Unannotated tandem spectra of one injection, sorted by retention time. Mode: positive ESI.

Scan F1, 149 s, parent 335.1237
> mz 98.9785; RelativeIntensity 6
> mz 121.0303; RelativeIntensity 3
> mz 149.0213; RelativeIntensity 12
> mz 172.9440; RelativeIntensity 4
> mz 187.9195; RelativeIntensity 2
> mz 214.9535; RelativeIntensity 6
> mz 256.9631; RelativeIntensity 50
> mz 274.9370; RelativeIntensity 4
> mz 274.9786; RelativeIntensity 23
> mz 335.1231; RelativeIntensity 100

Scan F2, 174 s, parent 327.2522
> mz 57.0734; RelativeIntensity 10
> mz 59.0633; RelativeIntensity 3
> mz 77.0396; RelativeIntensity 3
> mz 98.9854; RelativeIntensity 3
> mz 127.1118; RelativeIntensity 12
> mz 151.0501; RelativeIntensity 3
> mz 152.0618; RelativeIntensity 5
> mz 153.0698; RelativeIntensity 3
> mz 168.0567; RelativeIntensity 4
> mz 204.9410; RelativeIntensity 3
> mz 215.0260; RelativeIntensity 10
> mz 228.0916; RelativeIntensity 5
> mz 233.0312; RelativeIntensity 3
> mz 233.0421; RelativeIntensity 3
> mz 251.0463; RelativeIntensity 9
> mz 266.9930; RelativeIntensity 2
> mz 309.0724; RelativeIntensity 3
> mz 327.2532; RelativeIntensity 100

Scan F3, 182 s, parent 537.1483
> mz 73.0479; RelativeIntensity 12
> mz 149.0460; RelativeIntensity 13
> mz 223.0616; RelativeIntensity 38
> mz 266.9940; RelativeIntensity 15
> mz 281.0522; RelativeIntensity 37
> mz 282.0466; RelativeIntensity 26
> mz 312.9315; RelativeIntensity 11
> mz 355.0672; RelativeIntensity 85
> mz 355.0877; RelativeIntensity 15
> mz 370.8904; RelativeIntensity 12
> mz 371.1019; RelativeIntensity 100
> mz 372.9435; RelativeIntensity 76
> mz 390.9458; RelativeIntensity 18
> mz 416.9285; RelativeIntensity 19
> mz 416.9410; RelativeIntensity 23
> mz 432.8861; RelativeIntensity 32
> mz 492.9258; RelativeIntensity 21
> mz 520.1360; RelativeIntensity 14

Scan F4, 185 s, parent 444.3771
> mz 59.0627; RelativeIntensity 50
> mz 102.1303; RelativeIntensity 13
> mz 127.1091; RelativeIntensity 5
> mz 271.1961; RelativeIntensity 8
> mz 283.1950; RelativeIntensity 18
> mz 310.2149; RelativeIntensity 19
> mz 315.1768; RelativeIntensity 16
> mz 325.0723; RelativeIntensity 4
> mz 338.0354; RelativeIntensity 2
> mz 340.0143; RelativeIntensity 4
> mz 427.2813; RelativeIntensity 2
> mz 427.3073; RelativeIntensity 15
> mz 427.3907; RelativeIntensity 5
> mz 444.3749; RelativeIntensity 100

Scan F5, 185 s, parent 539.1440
> mz 223.0581; RelativeIntensity 25
> mz 260.9634; RelativeIntensity 55
> mz 283.0499; RelativeIntensity 38
> mz 332.9248; RelativeIntensity 18
> mz 357.0526; RelativeIntensity 25
> mz 358.9553; RelativeIntensity 100
> mz 372.8446; RelativeIntensity 19
> mz 372.9425; RelativeIntensity 44
> mz 373.0913; RelativeIntensity 44
> mz 374.9103; RelativeIntensity 25
> mz 374.9278; RelativeIntensity 44
> mz 437.0558; RelativeIntensity 27
> mz 443.2412; RelativeIntensity 48
> mz 456.9363; RelativeIntensity 36
> mz 456.9499; RelativeIntensity 21
> mz 456.9771; RelativeIntensity 21
> mz 479.0460; RelativeIntensity 14
> mz 502.9622; RelativeIntensity 15

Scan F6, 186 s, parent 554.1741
> mz 207.0323; RelativeIntensity 8
> mz 223.0631; RelativeIntensity 26
> mz 266.9993; RelativeIntensity 14
> mz 281.0511; RelativeIntensity 21
> mz 297.0823; RelativeIntensity 6
> mz 355.0697; RelativeIntensity 65
> mz 371.1001; RelativeIntensity 100
> mz 519.1422; RelativeIntensity 5
> mz 537.1470; RelativeIntensity 8
> mz 554.1758; RelativeIntensity 17

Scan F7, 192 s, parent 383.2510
> mz 88.1133; RelativeIntensity 7
> mz 172.9411; RelativeIntensity 7
> mz 183.1092; RelativeIntensity 5
> mz 237.1150; RelativeIntensity 8
> mz 240.9762; RelativeIntensity 20
> mz 309.2110; RelativeIntensity 99
> mz 322.9903; RelativeIntensity 33
> mz 323.2267; RelativeIntensity 28
> mz 325.2882; RelativeIntensity 6
> mz 327.2275; RelativeIntensity 41
> mz 357.0019; RelativeIntensity 18
> mz 383.2542; RelativeIntensity 100

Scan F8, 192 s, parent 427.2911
> mz 115.0295; RelativeIntensity 7
> mz 127.0231; RelativeIntensity 5
> mz 157.0328; RelativeIntensity 8
> mz 175.0445; RelativeIntensity 54
> mz 262.9974; RelativeIntensity 16
> mz 293.2372; RelativeIntensity 24
> mz 296.9888; RelativeIntensity 6
> mz 323.0318; RelativeIntensity 4
> mz 344.9895; RelativeIntensity 8
> mz 367.2852; RelativeIntensity 12
> mz 368.2894; RelativeIntensity 45
> mz 368.3025; RelativeIntensity 10
> mz 427.2862; RelativeIntensity 100

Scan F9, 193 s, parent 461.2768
> mz 71.0544; RelativeIntensity 7
> mz 173.0064; RelativeIntensity 14
> mz 208.9963; RelativeIntensity 21
> mz 271.1866; RelativeIntensity 45
> mz 272.1949; RelativeIntensity 46
> mz 296.9316; RelativeIntensity 18
> mz 299.2188; RelativeIntensity 47
> mz 300.2176; RelativeIntensity 8
> mz 300.2306; RelativeIntensity 43
> mz 309.2061; RelativeIntensity 19
> mz 309.2285; RelativeIntensity 9
> mz 327.2461; RelativeIntensity 24
> mz 327.2773; RelativeIntensity 57
> mz 327.2918; RelativeIntensity 39
> mz 328.2541; RelativeIntensity 100
> mz 340.9396; RelativeIntensity 15
> mz 356.2458; RelativeIntensity 34
> mz 356.2912; RelativeIntensity 50

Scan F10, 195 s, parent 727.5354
> mz 309.2133; RelativeIntensity 27
> mz 327.2180; RelativeIntensity 9
> mz 367.2870; RelativeIntensity 6
> mz 382.2953; RelativeIntensity 4
> mz 383.1697; RelativeIntensity 6
> mz 383.2509; RelativeIntensity 30
> mz 401.2526; RelativeIntensity 24
> mz 443.2615; RelativeIntensity 9
> mz 533.2052; RelativeIntensity 13
> mz 563.2230; RelativeIntensity 6
> mz 581.2263; RelativeIntensity 10
> mz 581.2457; RelativeIntensity 9
> mz 635.4855; RelativeIntensity 19
> mz 635.5150; RelativeIntensity 5
> mz 653.4971; RelativeIntensity 25
> mz 667.2730; RelativeIntensity 7
> mz 667.5140; RelativeIntensity 34
> mz 727.5370; RelativeIntensity 100

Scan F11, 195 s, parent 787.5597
> mz 309.2088; RelativeIntensity 21
> mz 327.2202; RelativeIntensity 9
> mz 383.2418; RelativeIntensity 9
> mz 401.2539; RelativeIntensity 6
> mz 443.2667; RelativeIntensity 100
> mz 461.2751; RelativeIntensity 5
> mz 635.4899; RelativeIntensity 9
> mz 653.5012; RelativeIntensity 11
> mz 727.5349; RelativeIntensity 41
> mz 787.5599; RelativeIntensity 94

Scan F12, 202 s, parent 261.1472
> mz 98.9768; RelativeIntensity 100
> mz 99.9800; RelativeIntensity 55
> mz 113.0582; RelativeIntensity 4
> mz 140.0005; RelativeIntensity 32
> mz 141.0066; RelativeIntensity 38
> mz 141.0419; RelativeIntensity 7
> mz 158.9967; RelativeIntensity 36
> mz 159.0324; RelativeIntensity 12
> mz 159.9993; RelativeIntensity 53
> mz 160.0367; RelativeIntensity 25
> mz 177.0077; RelativeIntensity 11
> mz 178.0128; RelativeIntensity 8
> mz 200.0168; RelativeIntensity 9
> mz 201.0671; RelativeIntensity 6
> mz 220.0363; RelativeIntensity 12
> mz 220.0583; RelativeIntensity 9

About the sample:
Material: lipid standards
Run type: standard
Method: positive mode
Study: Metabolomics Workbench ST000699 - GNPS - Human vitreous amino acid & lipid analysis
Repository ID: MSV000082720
